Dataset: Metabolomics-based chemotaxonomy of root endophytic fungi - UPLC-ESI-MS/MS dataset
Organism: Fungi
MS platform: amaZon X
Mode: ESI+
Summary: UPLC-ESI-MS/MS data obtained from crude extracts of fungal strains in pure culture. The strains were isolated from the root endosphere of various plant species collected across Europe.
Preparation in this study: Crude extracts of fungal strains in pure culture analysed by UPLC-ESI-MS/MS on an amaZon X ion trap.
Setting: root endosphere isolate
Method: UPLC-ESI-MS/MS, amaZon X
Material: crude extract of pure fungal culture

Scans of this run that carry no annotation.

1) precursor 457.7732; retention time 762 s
212.208:25 / 366.410:100 / 367.397:24 / 413.289:10 / 438.334:10 / 439.269:8

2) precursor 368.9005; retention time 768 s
190.868:53 / 193.196:67 / 215.080:61 / 241.147:50 / 258.158:33 / 280.838:73 / 285.084:51 / 298.272:40 / 304.165:72 / 309.096:64 / 324.365:72 / 326.188:44 / 327.112:33 / 333.209:43 / 344.303:27 / 346.243:100 / 349.085:34 / 350.248:62

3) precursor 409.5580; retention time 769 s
221.159:15 / 223.101:17 / 250.130:15 / 265.163:13 / 266.181:15 / 267.132:29 / 283.165:20 / 284.155:33 / 285.165:63 / 325.217:13 / 339.153:17 / 351.264:32 / 362.350:13 / 381.309:29 / 390.340:23 / 391.249:100 / 392.283:24 / 393.299:17

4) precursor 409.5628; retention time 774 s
223.132:30 / 239.113:17 / 249.107:15 / 265.125:21 / 266.116:12 / 267.168:26 / 283.141:15 / 284.190:70 / 285.171:62 / 286.229:14 / 307.227:32 / 321.186:29 / 351.327:15 / 365.243:44 / 373.238:16 / 391.292:100 / 392.246:23 / 393.232:16

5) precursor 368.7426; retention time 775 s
113.084:32 / 238.991:37 / 257.093:41 / 268.085:32 / 275.809:44 / 281.116:40 / 293.044:33 / 297.060:100 / 324.332:76 / 325.210:33 / 330.178:74 / 331.180:78 / 344.159:35 / 345.926:44 / 349.216:62 / 350.772:47 / 353.054:50 / 355.964:37

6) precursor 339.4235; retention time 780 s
163.171:4 / 171.137:6 / 177.189:5 / 181.221:4 / 185.137:5 / 195.194:6 / 199.093:5 / 205.236:5 / 209.187:6 / 213.166:7 / 227.163:7 / 241.129:10 / 255.232:11 / 269.150:5 / 303.310:39 / 304.322:13 / 321.295:100 / 322.274:20

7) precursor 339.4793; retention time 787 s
123.071:6 / 139.173:6 / 185.219:6 / 195.111:6 / 199.171:11 / 213.082:5 / 219.039:8 / 223.156:5 / 241.180:18 / 251.231:6 / 303.268:48 / 304.369:9 / 317.194:6 / 320.023:7 / 320.324:6 / 321.259:100 / 322.195:12 / 322.384:6

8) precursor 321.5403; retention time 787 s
105.115:18 / 123.060:15 / 137.032:18 / 147.991:15 / 164.116:14 / 179.077:60 / 183.084:15 / 187.171:16 / 190.904:13 / 223.210:13 / 253.980:13 / 261.115:13 / 265.144:48 / 285.085:14 / 302.201:24 / 303.269:100 / 304.170:19 / 304.966:16

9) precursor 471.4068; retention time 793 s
213.099:62 / 247.268:22 / 342.240:29 / 354.248:23 / 359.303:39 / 387.189:23 / 391.309:100 / 393.198:41 / 396.366:26 / 411.176:23 / 412.444:28 / 413.264:25 / 438.227:24 / 451.317:32 / 452.357:55 / 453.045:24 / 453.372:43 / 454.288:37

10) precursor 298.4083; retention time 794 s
134.142:100 / 173.118:30 / 182.115:18 / 185.209:22 / 209.112:25 / 210.174:34 / 211.108:35 / 212.053:25 / 224.090:23 / 227.057:31 / 241.147:18 / 253.100:24 / 254.204:25 / 255.084:39 / 256.323:19 / 270.209:31 / 279.151:27 / 296.244:28

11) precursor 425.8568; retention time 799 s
239.178:12 / 255.226:35 / 256.190:13 / 283.178:38 / 284.151:14 / 285.163:37 / 299.167:19 / 301.146:23 / 309.203:10 / 337.177:12 / 363.289:12 / 379.278:31 / 380.298:16 / 381.296:16 / 397.324:21 / 407.276:100 / 408.253:23 / 409.258:59

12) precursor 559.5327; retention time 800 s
439.329:100 / 440.374:29 / 455.355:6 / 479.313:31 / 480.400:9 / 541.297:4

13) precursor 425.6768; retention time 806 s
161.063:17 / 197.121:11 / 239.162:10 / 255.186:19 / 281.110:15 / 283.125:40 / 284.274:13 / 337.172:12 / 341.164:14 / 379.251:21 / 380.272:11 / 381.231:18 / 383.199:13 / 397.165:13 / 406.297:73 / 407.259:100 / 408.309:54 / 409.248:36

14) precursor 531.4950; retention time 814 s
233.105:17 / 251.113:100 / 252.101:13 / 513.336:18 / 514.249:5

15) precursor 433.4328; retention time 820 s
159.053:19 / 162.960:15 / 219.209:19 / 252.209:44 / 263.115:16 / 267.177:9 / 327.116:100 / 341.146:29 / 386.428:22 / 387.022:56 / 400.240:48 / 409.303:57 / 412.336:36 / 413.742:33 / 414.272:38 / 414.659:25 / 415.183:28 / 415.411:57

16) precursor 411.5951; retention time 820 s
174.100:6 / 191.039:9 / 213.100:4 / 229.122:7 / 231.173:4 / 241.168:10 / 269.131:36 / 270.141:6 / 285.095:11 / 287.178:11 / 323.254:4 / 341.203:10 / 353.247:100 / 354.249:17 / 392.217:7 / 393.246:14 / 394.341:4 / 395.327:4

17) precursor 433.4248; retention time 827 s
236.178:14 / 241.304:35 / 308.091:18 / 312.318:23 / 313.239:21 / 374.209:24 / 377.260:26 / 387.125:17 / 391.267:85 / 392.287:26 / 395.310:32 / 404.337:16 / 413.374:100 / 413.894:14 / 414.371:37 / 415.259:61 / 415.425:15 / 416.198:18

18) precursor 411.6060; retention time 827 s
173.123:9 / 191.081:13 / 199.117:9 / 229.130:10 / 267.180:10 / 269.145:29 / 283.067:10 / 284.133:20 / 285.128:33 / 287.204:19 / 323.233:11 / 341.156:20 / 353.255:100 / 354.244:15 / 374.345:10 / 375.344:12 / 392.300:42 / 393.262:34

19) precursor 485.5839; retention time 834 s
228.163:38 / 274.093:29 / 289.079:53 / 304.282:32 / 305.119:43 / 315.098:29 / 318.116:26 / 343.058:28 / 345.085:25 / 360.356:55 / 367.251:26 / 439.215:45 / 441.212:100 / 443.232:29 / 466.269:50 / 467.297:84 / 468.350:28 / 482.118:29

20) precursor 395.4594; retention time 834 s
241.152:13 / 251.227:21 / 253.190:11 / 269.179:42 / 270.203:8 / 271.159:17 / 293.211:39 / 294.201:12 / 297.254:9 / 307.196:21 / 308.111:8 / 311.199:100 / 312.231:14 / 313.284:8 / 325.191:15 / 335.277:18 / 377.335:99 / 378.227:33

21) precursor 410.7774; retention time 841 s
133.145:7 / 189.088:21 / 229.134:14 / 267.159:12 / 269.148:8 / 283.151:26 / 284.115:15 / 285.156:100 / 286.139:19 / 287.184:10 / 311.105:8 / 321.153:8 / 325.188:8 / 339.197:36 / 353.279:22 / 391.258:22 / 392.254:11 / 393.313:9

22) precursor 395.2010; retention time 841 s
173.101:21 / 213.151:13 / 251.169:24 / 253.127:17 / 254.102:13 / 267.129:34 / 268.133:28 / 269.169:52 / 270.158:21 / 293.177:37 / 311.253:52 / 325.214:18 / 335.208:19 / 337.236:14 / 375.200:28 / 376.297:13 / 377.317:100 / 378.264:17

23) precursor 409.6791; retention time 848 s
190.089:26 / 227.111:33 / 243.129:35 / 251.201:39 / 267.130:48 / 269.157:57 / 283.132:65 / 284.192:43 / 285.181:100 / 335.276:39 / 339.180:41 / 353.326:34 / 362.756:32 / 363.253:66 / 390.353:35 / 391.317:53 / 392.248:29 / 393.345:28

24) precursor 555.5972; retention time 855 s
273.063:100 / 274.025:18 / 298.225:12 / 300.258:9 / 520.447:5 / 535.397:4 / 538.529:11 / 539.277:8

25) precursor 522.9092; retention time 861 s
270.313:82 / 271.338:15 / 298.361:100 / 299.364:22

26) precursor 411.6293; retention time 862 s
173.107:6 / 213.139:5 / 251.145:4 / 259.147:6 / 267.197:7 / 268.188:15 / 269.133:14 / 270.176:7 / 283.136:7 / 335.294:8 / 336.305:4 / 375.299:4 / 383.305:4 / 393.289:100 / 394.312:38

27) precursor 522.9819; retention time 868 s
251.080:10 / 255.177:4 / 268.224:7 / 270.309:84 / 298.361:100 / 299.346:21 / 309.022:5 / 315.326:4 / 360.283:5 / 453.298:5 / 465.271:7 / 476.350:8 / 477.454:5 / 478.128:5 / 478.395:4 / 505.174:5 / 505.423:7 / 506.328:10

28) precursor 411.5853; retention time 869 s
189.145:5 / 190.068:10 / 267.113:7 / 268.104:10 / 269.123:15 / 270.177:4 / 283.134:24 / 285.153:9 / 287.215:9 / 289.123:4 / 309.125:5 / 327.080:5 / 335.219:6 / 392.300:8 / 393.316:100 / 394.151:6 / 394.356:7 / 395.243:6

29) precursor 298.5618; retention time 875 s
148.022:61 / 157.058:58 / 163.182:33 / 169.992:34 / 171.084:44 / 176.053:52 / 180.113:49 / 185.177:45 / 194.928:60 / 241.085:86 / 247.152:35 / 250.992:30 / 252.115:61 / 253.069:100 / 256.240:30 / 279.143:67 / 280.044:38 / 281.022:54

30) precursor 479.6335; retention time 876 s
195.121:9 / 197.085:100 / 198.086:12 / 275.031:6 / 320.209:5 / 331.260:6 / 349.162:10 / 402.218:5 / 421.259:8 / 433.398:8 / 437.259:8 / 440.526:5 / 460.271:10 / 461.327:12 / 463.190:8 / 463.405:6 / 475.270:7 / 477.288:9

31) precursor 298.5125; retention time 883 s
144.084:44 / 177.116:20 / 180.115:26 / 187.003:31 / 200.056:44 / 219.147:33 / 237.142:44 / 249.146:22 / 251.159:100 / 254.267:19 / 267.929:38 / 268.193:61 / 277.178:51 / 278.085:43 / 279.900:65 / 280.270:59 / 281.096:25 / 295.309:89

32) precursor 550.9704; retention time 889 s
296.325:10 / 298.328:100 / 299.293:20 / 340.937:6 / 341.215:4 / 393.142:4 / 465.196:5 / 505.299:12 / 506.271:4 / 507.192:7 / 535.381:74

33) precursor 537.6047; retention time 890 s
197.075:14 / 213.114:6 / 255.111:100 / 256.115:13 / 491.401:19 / 492.422:9

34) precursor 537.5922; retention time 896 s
197.108:14 / 213.065:12 / 251.048:5 / 255.127:100 / 256.158:15 / 497.210:7

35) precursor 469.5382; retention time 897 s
195.168:27 / 235.041:28 / 283.154:95 / 300.140:40 / 329.192:42 / 335.094:40 / 339.165:38 / 378.230:28 / 405.151:28 / 409.342:43 / 420.667:31 / 425.165:28 / 433.296:28 / 450.342:42 / 451.208:100 / 451.481:32 / 452.350:53 / 467.262:37

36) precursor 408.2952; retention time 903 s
226.172:31 / 227.165:7 / 240.155:19 / 242.166:8 / 268.197:32 / 269.214:11 / 308.213:9 / 322.243:9 / 350.274:100 / 351.253:24 / 364.328:32 / 365.290:13 / 366.284:74 / 367.303:24 / 380.289:38 / 381.316:11 / 390.316:32 / 391.279:11

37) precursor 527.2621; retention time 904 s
197.076:21 / 255.115:100 / 256.147:10 / 257.213:10 / 270.271:9 / 327.161:64 / 328.154:12 / 383.301:9 / 433.240:11 / 482.329:12 / 483.374:10 / 485.283:9 / 491.352:64 / 492.320:12 / 508.400:8 / 509.336:66 / 510.376:18 / 525.269:36

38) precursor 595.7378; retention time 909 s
255.142:28 / 271.124:16 / 313.155:100 / 314.133:11

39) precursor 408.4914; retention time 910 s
195.166:13 / 214.030:9 / 226.228:21 / 227.080:11 / 240.160:13 / 268.159:30 / 308.273:10 / 322.251:13 / 336.271:15 / 350.255:100 / 351.279:23 / 363.271:33 / 364.265:34 / 366.313:91 / 367.302:22 / 380.291:34 / 390.353:38 / 391.305:41

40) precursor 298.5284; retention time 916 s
100.021:6 / 192.990:21 / 198.959:19 / 199.244:34 / 212.181:41 / 236.241:66 / 248.178:42 / 250.830:7 / 252.735:8 / 253.085:15 / 253.275:20 / 254.061:55 / 263.022:22 / 268.179:17 / 270.184:39 / 279.157:100 / 280.084:17 / 284.177:7

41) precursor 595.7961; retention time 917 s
213.096:4 / 255.193:32 / 271.121:24 / 313.179:100 / 314.142:11

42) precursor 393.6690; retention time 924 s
199.135:8 / 211.136:9 / 225.111:4 / 251.158:8 / 267.151:22 / 268.159:100 / 269.165:36 / 309.176:5 / 335.232:14 / 336.288:4 / 375.240:4

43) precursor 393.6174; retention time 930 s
199.156:7 / 211.134:10 / 225.091:5 / 227.137:5 / 251.131:9 / 267.155:16 / 268.157:100 / 269.141:35 / 283.204:5 / 297.243:4 / 323.200:6 / 335.221:15 / 375.341:6

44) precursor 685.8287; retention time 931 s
271.061:54 / 326.897:45 / 378.147:48 / 446.218:48 / 515.222:80 / 548.803:60 / 559.358:54 / 562.772:50 / 571.328:53 / 588.428:82 / 597.210:62 / 600.066:100 / 627.459:73 / 629.116:80 / 641.429:78 / 649.670:68 / 665.428:70 / 668.461:93

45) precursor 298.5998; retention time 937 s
139.116:15 / 170.964:44 / 190.958:8 / 198.178:17 / 212.083:14 / 213.083:17 / 233.083:10 / 238.209:28 / 251.049:34 / 252.101:47 / 252.926:23 / 262.928:17 / 268.232:100 / 269.303:57 / 278.208:20 / 279.131:50 / 280.810:20 / 281.034:9

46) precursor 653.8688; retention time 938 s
271.124:8 / 313.168:27 / 314.141:7 / 317.239:5 / 329.166:21 / 371.205:100 / 372.234:12

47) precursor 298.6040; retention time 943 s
128.147:29 / 180.054:26 / 210.990:53 / 234.991:41 / 237.052:35 / 239.053:63 / 247.053:100 / 252.149:63 / 252.792:29 / 253.087:96 / 254.104:77 / 256.303:31 / 260.960:89 / 268.178:30 / 271.053:81 / 279.084:99 / 280.053:45 / 281.057:62

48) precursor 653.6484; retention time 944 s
271.115:11 / 313.177:34 / 314.180:6 / 317.178:19 / 318.143:5 / 329.193:23 / 371.209:100 / 372.224:17 / 373.159:10 / 605.534:4 / 636.601:6 / 638.054:4 / 651.548:8

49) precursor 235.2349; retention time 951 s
117.152:11 / 131.099:31 / 144.109:14 / 147.162:33 / 151.084:11 / 157.065:44 / 159.107:100 / 161.089:12 / 175.148:55 / 176.152:32 / 179.131:19 / 185.099:48 / 189.136:88 / 191.120:82 / 193.141:22 / 203.088:84 / 207.032:21 / 217.099:19

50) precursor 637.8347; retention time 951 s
237.061:4 / 253.088:5 / 295.109:8 / 297.206:11 / 298.170:4 / 313.083:8 / 355.185:46 / 356.184:5 / 519.406:25 / 553.235:5 / 577.429:100 / 578.417:29 / 579.417:10 / 600.397:5 / 619.480:6 / 621.475:5

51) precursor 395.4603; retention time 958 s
173.165:7 / 177.137:7 / 215.127:14 / 229.136:9 / 243.175:7 / 251.175:16 / 268.188:13 / 269.167:100 / 270.150:17 / 271.163:22 / 293.180:12 / 297.140:10 / 307.228:12 / 311.192:25 / 325.175:7 / 337.297:13 / 377.314:36 / 378.326:10

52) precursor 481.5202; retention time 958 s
283.097:6 / 325.171:13 / 355.202:100 / 356.227:20 / 465.247:6

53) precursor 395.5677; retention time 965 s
215.119:13 / 227.130:9 / 243.162:12 / 251.184:16 / 253.166:10 / 268.104:17 / 269.164:100 / 270.148:9 / 271.181:14 / 283.229:11 / 293.184:24 / 311.195:47 / 312.159:12 / 325.218:13 / 337.244:16 / 349.208:15 / 377.308:95 / 378.159:17

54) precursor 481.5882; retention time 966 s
195.063:8 / 217.236:10 / 239.096:33 / 240.076:10 / 270.303:19 / 283.120:81 / 325.156:19 / 355.190:100 / 356.223:33 / 435.349:33 / 436.222:10 / 437.187:12 / 458.828:9 / 462.374:13 / 463.313:19 / 464.076:9 / 464.398:13 / 465.276:78

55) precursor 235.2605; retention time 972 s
105.131:11 / 131.063:25 / 139.045:12 / 144.136:18 / 147.138:35 / 157.159:34 / 159.166:100 / 161.101:13 / 175.093:49 / 176.116:40 / 179.081:11 / 185.090:47 / 189.073:67 / 191.140:72 / 193.036:13 / 203.076:57 / 207.104:19 / 217.129:15

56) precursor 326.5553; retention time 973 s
128.115:22 / 158.849:29 / 172.171:43 / 184.225:64 / 187.242:100 / 198.985:25 / 227.209:19 / 240.272:39 / 253.208:34 / 269.073:33 / 269.961:29 / 279.206:28 / 280.103:26 / 281.153:35 / 282.271:17 / 308.237:26 / 309.194:22 / 310.147:15

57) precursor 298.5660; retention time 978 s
137.146:15 / 139.177:9 / 178.084:9 / 205.146:9 / 238.051:10 / 251.190:78 / 253.089:100 / 256.236:5 / 263.085:66 / 268.185:38 / 274.272:7 / 279.178:15 / 280.142:7 / 280.958:10 / 285.023:20

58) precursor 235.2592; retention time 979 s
119.120:16 / 131.098:35 / 139.038:13 / 147.112:33 / 149.098:11 / 157.140:45 / 159.109:100 / 161.105:14 / 175.120:70 / 176.139:41 / 179.103:13 / 185.103:43 / 189.105:93 / 191.112:100 / 193.123:21 / 203.078:64 / 207.090:25 / 217.116:17

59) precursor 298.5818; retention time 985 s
170.990:70 / 199.865:42 / 224.053:28 / 240.021:16 / 244.303:25 / 250.991:84 / 252.108:31 / 253.272:70 / 254.061:61 / 254.284:18 / 255.143:5 / 256.178:22 / 269.087:93 / 279.138:85 / 280.270:14 / 280.865:19 / 281.180:100

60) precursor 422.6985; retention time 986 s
134.125:58 / 135.101:10 / 148.096:13 / 195.056:11 / 196.142:8 / 238.090:7 / 260.220:6 / 274.240:13 / 296.262:14 / 321.106:7 / 322.201:10 / 336.243:100 / 337.252:54 / 338.275:9 / 350.316:12 / 351.268:6 / 377.303:16 / 407.224:5

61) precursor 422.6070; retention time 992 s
134.146:71 / 135.129:6 / 148.116:13 / 195.082:10 / 274.253:4 / 296.217:21 / 297.257:5 / 322.224:10 / 336.274:100 / 337.266:50 / 338.223:5 / 350.275:10 / 377.270:5

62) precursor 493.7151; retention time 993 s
239.090:9 / 269.109:17 / 270.264:15 / 283.085:10 / 375.259:10 / 381.276:100 / 382.249:22 / 413.421:10 / 415.158:9 / 434.159:8 / 438.262:9 / 439.129:10 / 447.290:29 / 449.292:20 / 471.325:10 / 474.333:11 / 475.487:11 / 476.171:10

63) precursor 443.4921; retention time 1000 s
192.897:23 / 261.139:100 / 271.164:45 / 295.090:39 / 315.245:34 / 345.148:26 / 357.196:28 / 371.374:34 / 385.243:53 / 397.220:63 / 399.075:54 / 399.324:30 / 400.743:37 / 403.110:30 / 424.295:28 / 425.257:53 / 426.165:34 / 427.328:44

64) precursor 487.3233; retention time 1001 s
303.188:10 / 305.105:100 / 315.143:32 / 344.303:10 / 369.229:10 / 414.035:10 / 415.221:13 / 429.366:35 / 441.342:27 / 442.257:21 / 443.203:10 / 445.230:94 / 446.227:31 / 468.380:26 / 469.380:11 / 470.395:13 / 471.269:24 / 485.373:39

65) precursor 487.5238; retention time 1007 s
264.098:12 / 305.092:67 / 306.178:12 / 314.961:15 / 315.219:29 / 413.266:10 / 426.310:16 / 429.297:46 / 441.251:37 / 442.202:29 / 443.281:12 / 445.233:100 / 446.237:20 / 447.260:23 / 468.217:11 / 469.330:17 / 470.443:15 / 471.327:12

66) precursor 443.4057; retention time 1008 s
257.166:20 / 261.071:100 / 262.115:24 / 271.140:24 / 311.346:34 / 315.130:46 / 385.160:51 / 397.267:33 / 398.357:21 / 399.185:31 / 401.192:22 / 414.394:28 / 415.226:23 / 424.376:56 / 425.214:74 / 426.213:23 / 427.245:37 / 441.396:45

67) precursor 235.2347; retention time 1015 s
119.160:9 / 131.066:11 / 142.083:6 / 144.143:10 / 147.167:32 / 151.104:20 / 157.097:37 / 159.117:100 / 161.080:16 / 175.096:80 / 176.103:53 / 185.092:43 / 189.089:75 / 191.116:80 / 193.137:17 / 203.058:59 / 207.148:21 / 217.111:19

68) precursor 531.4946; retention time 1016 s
273.192:16 / 349.195:100 / 359.131:17 / 393.236:29 / 461.145:18 / 473.296:20 / 474.111:24 / 474.472:30 / 481.520:17 / 483.384:20 / 485.328:30 / 487.280:37 / 489.179:22 / 512.356:26 / 513.272:24 / 515.222:49 / 516.308:18 / 529.318:19

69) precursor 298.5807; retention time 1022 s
107.084:23 / 127.116:21 / 166.928:20 / 167.152:25 / 219.059:53 / 238.303:34 / 245.178:14 / 251.022:18 / 253.103:100 / 256.147:52 / 265.240:11 / 268.272:26 / 270.303:59 / 279.272:28 / 281.209:56

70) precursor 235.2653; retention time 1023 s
131.108:25 / 133.120:9 / 139.083:14 / 147.121:28 / 151.115:19 / 157.130:35 / 159.112:100 / 175.107:58 / 176.108:28 / 179.101:15 / 185.075:36 / 189.099:79 / 191.125:76 / 193.057:20 / 202.021:10 / 203.097:48 / 207.145:16 / 217.095:14

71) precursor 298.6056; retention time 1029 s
139.178:17 / 146.146:13 / 168.084:17 / 178.991:52 / 212.178:15 / 223.178:14 / 224.146:24 / 226.990:31 / 233.928:12 / 235.241:38 / 238.241:25 / 240.241:20 / 243.241:35 / 251.004:100 / 261.116:34 / 270.178:27 / 279.249:71 / 282.205:27

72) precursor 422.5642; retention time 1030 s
134.093:7 / 147.012:6 / 148.074:14 / 195.060:20 / 296.264:5 / 321.135:9 / 322.246:12 / 336.256:100 / 337.238:29 / 350.252:8 / 351.323:5 / 363.232:5 / 376.910:9 / 377.269:27 / 378.289:6 / 400.248:7 / 405.194:5

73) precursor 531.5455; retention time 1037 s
331.215:22 / 349.100:100 / 359.154:69 / 362.846:25 / 393.272:20 / 411.265:26 / 473.388:39 / 474.387:20 / 475.277:22 / 485.228:74 / 487.334:53 / 489.285:83 / 512.470:29 / 513.389:26 / 514.356:29 / 515.247:82 / 516.293:30 / 529.378:83

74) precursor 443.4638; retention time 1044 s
191.111:27 / 261.127:98 / 271.060:32 / 283.225:30 / 306.865:25 / 308.736:29 / 311.257:26 / 315.214:55 / 316.204:26 / 381.227:27 / 385.285:77 / 396.216:30 / 397.112:53 / 399.163:100 / 403.144:28 / 424.363:25 / 425.306:79 / 427.321:50
